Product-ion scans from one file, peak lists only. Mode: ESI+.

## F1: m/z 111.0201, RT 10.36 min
m/z        intensità
78.9988    3
88.0042    100
97.0095    61
106.0148   5

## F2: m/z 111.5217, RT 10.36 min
m/z        intensità
109.0225   6
110.0201   100

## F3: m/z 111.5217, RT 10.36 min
m/z        intensità
70.9419    5
78.9989    4
79.9969    4
88.0043    100
89.0020    92
97.0096    56
98.0073    53
106.0150   4
107.0127   4

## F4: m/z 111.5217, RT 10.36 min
m/z        intensità
70.9418    7
88.0043    100
89.0019    90
97.0096    54
98.0072    51

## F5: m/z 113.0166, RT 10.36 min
m/z        intensità
71.9403    55
71.9519    47
90.0008    100
99.0060    69

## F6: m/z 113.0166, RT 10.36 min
m/z        intensità
90.0008    100
99.0060    72

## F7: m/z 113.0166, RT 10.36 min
m/z        intensità
71.9403    54
71.9520    100

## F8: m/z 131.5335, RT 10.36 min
m/z        intensità
90.9033    100
99.0033    30
122.0193   61

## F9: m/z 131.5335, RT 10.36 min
m/z        intensità
90.9033    100

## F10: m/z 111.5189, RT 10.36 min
m/z        intensità
70.9419    9
88.0043    100
89.0020    83
97.0096    57
98.0073    50

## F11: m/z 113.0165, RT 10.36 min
m/z        intensità
71.9402    30
90.0006    100
99.0059    64

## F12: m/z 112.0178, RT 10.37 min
m/z        intensità
70.9418    6
88.0043    5
89.0020    100
98.0073    62
107.0124   4

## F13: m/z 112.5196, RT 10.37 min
m/z        intensità
89.0020    100
90.0007    27
98.0073    63
99.0059    17

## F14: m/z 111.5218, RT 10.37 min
m/z        intensità
70.9420    5
78.9990    3
79.9966    3
88.0043    100
89.0020    94
97.0096    64
98.0073    56
106.0149   3
107.0127   3

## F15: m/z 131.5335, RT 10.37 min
m/z        intensità
90.9033    100

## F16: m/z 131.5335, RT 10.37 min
m/z        intensità
90.9033    100
99.0034    24
122.0193   55

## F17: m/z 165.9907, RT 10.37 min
m/z        intensità
109.0224   6
110.0200   94
111.0201   100
112.0177   39
113.0165   6
113.9635   8
138.9952   6
139.9878   34
141.9832   13
144.9820   3
154.9900   21
156.9904   8
158.9859   3
163.9903   3

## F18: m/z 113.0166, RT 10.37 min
m/z        intensità
71.9403    23
90.0007    100
99.0060    64

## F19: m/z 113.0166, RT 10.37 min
m/z        intensità
71.9403    52
71.9519    56
90.0007    100
99.0060    74

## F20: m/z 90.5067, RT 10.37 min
m/z        intensità
88.0043    100

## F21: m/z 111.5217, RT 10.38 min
m/z        intensità
70.9419    4
79.9967    3
88.0042    100
89.0019    99
97.0095    60
98.0072    58
106.0149   5
107.0127   4

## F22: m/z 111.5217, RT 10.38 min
m/z        intensità
70.9419    11
88.0043    100
89.0020    86
97.0096    64
98.0072    53

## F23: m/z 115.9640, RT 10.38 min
m/z        intensità
60.0446    22
70.0652    13
74.9376    100
92.9481    44
115.9641   29

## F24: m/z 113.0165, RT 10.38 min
m/z        intensità
71.9402    26
90.0007    100
99.0060    60

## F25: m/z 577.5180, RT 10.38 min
m/z        intensità
577.5180   100

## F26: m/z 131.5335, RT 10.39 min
m/z        intensità
90.9033    100

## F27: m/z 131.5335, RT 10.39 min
m/z        intensità
90.9033    100
99.0033    26
122.0193   55

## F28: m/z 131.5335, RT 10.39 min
m/z        intensità
90.9033    100

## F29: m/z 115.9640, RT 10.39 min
m/z        intensità
60.0446    19
70.0652    11
74.9376    100
92.9481    42
115.9641   30

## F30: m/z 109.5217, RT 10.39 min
m/z        intensità
77.9989    10
86.0066    4
87.0042    100
96.0094    12

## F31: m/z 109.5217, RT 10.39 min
m/z        intensità
77.9988    12
86.5056    6
87.0041    100
96.0093    15
98.5121    12

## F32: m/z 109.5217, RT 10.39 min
m/z        intensità
87.0041    100
96.0094    16
98.5120    12

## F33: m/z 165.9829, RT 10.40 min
m/z        intensità
142.9671   100
165.9830   9

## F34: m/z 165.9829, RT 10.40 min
m/z        intensità
142.9670   100
165.9829   10

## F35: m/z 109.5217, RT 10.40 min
m/z        intensità
77.9987    12
86.0063    4
87.0041    100
96.0093    12

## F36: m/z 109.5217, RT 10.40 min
m/z        intensità
77.9987    10
86.5056    11
87.0041    100
96.0094    15
98.5120    9

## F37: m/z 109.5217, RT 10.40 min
m/z        intensità
87.0041    100
96.0094    17

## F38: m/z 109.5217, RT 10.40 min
m/z        intensità
87.0041    100

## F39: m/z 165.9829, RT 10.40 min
m/z        intensità
142.9671   100
165.9828   9

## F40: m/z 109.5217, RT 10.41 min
m/z        intensità
77.9988    10
86.0064    5
87.0041    100
96.0093    11

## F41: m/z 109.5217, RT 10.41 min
m/z        intensità
77.9988    9
86.5056    8
87.0041    100
96.0093    13
98.5119    11

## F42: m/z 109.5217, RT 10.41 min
m/z        intensità
87.0040    100
96.0093    14

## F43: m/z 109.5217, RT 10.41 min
m/z        intensità
87.0041    100

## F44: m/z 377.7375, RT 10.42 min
m/z        intensità
210.9679   75
377.7381   100

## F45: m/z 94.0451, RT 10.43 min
m/z        intensità
71.0292    100
80.0344    23

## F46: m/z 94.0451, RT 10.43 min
m/z        intensità
71.0292    100

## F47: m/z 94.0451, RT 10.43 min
m/z        intensità
71.0292    100

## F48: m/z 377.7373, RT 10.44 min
m/z        intensità
377.3192   100

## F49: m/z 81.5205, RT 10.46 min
m/z        intensità
56.9650    100
58.5048    8
67.5100    22
76.5152    11

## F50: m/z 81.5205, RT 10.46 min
m/z        intensità
56.9650    100
58.5047    7
67.5099    23
76.5151    12

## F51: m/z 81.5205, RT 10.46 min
m/z        intensità
56.9650    100
67.5099    23
76.5151    12

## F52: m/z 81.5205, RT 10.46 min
m/z        intensità
56.9650    100
67.5099    24
76.5152    12

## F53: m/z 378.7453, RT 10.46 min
m/z        intensità
97.9913    6
102.0339   100
110.0200   52
111.0202   40
111.0390   9
112.0178   16
113.9636   6
125.9862   12
139.0179   7
139.9879   13
141.9833   5
154.9902   19
167.0128   27
182.9851   9

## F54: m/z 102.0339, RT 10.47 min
m/z        intensità
56.9650    100
70.0126    9
79.0179    46
88.0231    22

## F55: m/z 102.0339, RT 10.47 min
m/z        intensità
56.9650    100
79.0179    37
88.0232    32

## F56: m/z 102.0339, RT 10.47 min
m/z        intensità
56.9650    100
79.0179    44
88.0232    30
97.0077    28

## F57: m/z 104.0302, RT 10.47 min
m/z        intensità
97.0076    100

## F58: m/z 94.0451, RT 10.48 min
m/z        intensità
71.0292    100
80.0344    23

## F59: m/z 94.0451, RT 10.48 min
m/z        intensità
71.0292    100
80.0344    24

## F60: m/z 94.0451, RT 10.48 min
m/z        intensità
71.0292    100

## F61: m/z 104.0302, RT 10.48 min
m/z        intensità
62.9292    100

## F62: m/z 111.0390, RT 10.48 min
m/z        intensità
102.0339   100
111.0390   9

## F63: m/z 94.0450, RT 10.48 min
m/z        intensità
71.0291    100
80.0343    22

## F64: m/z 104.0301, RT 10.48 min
m/z        intensità
60.0810    100
62.9292    32
97.0076    61

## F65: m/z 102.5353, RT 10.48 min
m/z        intensità
56.9650    100
67.5097    21
79.0179    34

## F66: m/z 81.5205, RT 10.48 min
m/z        intensità
56.9650    100
58.5047    6
67.5099    26
76.5151    12

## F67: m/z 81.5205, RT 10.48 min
m/z        intensità
56.9650    100
58.5047    7
67.5099    22
76.5151    12

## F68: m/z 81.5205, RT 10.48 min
m/z        intensità
56.9650    100
58.5048    6
67.5099    25
76.5151    11

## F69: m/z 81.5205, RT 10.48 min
m/z        intensità
56.9650    100
58.5048    6
67.5099    22
76.5152    11

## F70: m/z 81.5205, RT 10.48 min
m/z        intensità
56.9650    100
67.5099    25
76.5151    12

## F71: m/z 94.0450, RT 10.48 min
m/z        intensità
82.5370    21
94.0450    100

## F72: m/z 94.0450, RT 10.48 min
m/z        intensità
71.0291    100
80.0343    19

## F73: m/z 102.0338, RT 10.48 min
m/z        intensità
81.5204    23
90.5258    26
97.9913    6
102.0338   100

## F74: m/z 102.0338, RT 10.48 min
m/z        intensità
56.9650    100
79.0178    56
88.0231    29

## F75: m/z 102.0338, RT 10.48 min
m/z        intensità
56.9650    100
79.0178    46
97.0076    32

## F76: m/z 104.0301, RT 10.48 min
m/z        intensità
78.9970    24
97.0076    100

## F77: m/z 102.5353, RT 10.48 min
m/z        intensità
56.9650    100
67.5099    25
79.0179    44

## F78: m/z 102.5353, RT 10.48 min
m/z        intensità
56.9650    100
79.0178    43

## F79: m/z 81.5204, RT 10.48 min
m/z        intensità
56.9650    100
58.5047    7
67.5099    23
76.5151    11

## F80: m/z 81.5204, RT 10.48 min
m/z        intensità
56.9650    100
58.5047    6
67.5099    26
76.5151    13

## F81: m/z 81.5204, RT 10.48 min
m/z        intensità
56.9650    100
58.5047    7
67.5099    23
76.5151    11

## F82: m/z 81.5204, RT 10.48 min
m/z        intensità
56.9650    100
67.5099    22
76.5151    12

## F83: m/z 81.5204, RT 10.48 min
m/z        intensità
56.9650    100
67.5099    27
76.5151    12

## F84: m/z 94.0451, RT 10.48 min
m/z        intensità
71.0292    100
80.0344    21

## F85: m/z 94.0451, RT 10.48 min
m/z        intensità
71.0292    100
80.0344    23

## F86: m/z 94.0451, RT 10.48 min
m/z        intensità
71.0292    100

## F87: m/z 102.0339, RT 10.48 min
m/z        intensità
56.9650    100
70.0128    9
79.0179    44
88.0232    26

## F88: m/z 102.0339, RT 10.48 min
m/z        intensità
56.9650    100
70.0127    9
79.0179    41
88.0232    23

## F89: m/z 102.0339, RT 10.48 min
m/z        intensità
56.9650    100
79.0179    54
88.0231    29

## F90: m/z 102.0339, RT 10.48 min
m/z        intensità
56.9650    100
79.0179    40
88.0231    30
97.0077    26

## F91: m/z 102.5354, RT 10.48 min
m/z        intensità
56.9650    100
67.5100    20
79.0179    38
88.0232    22
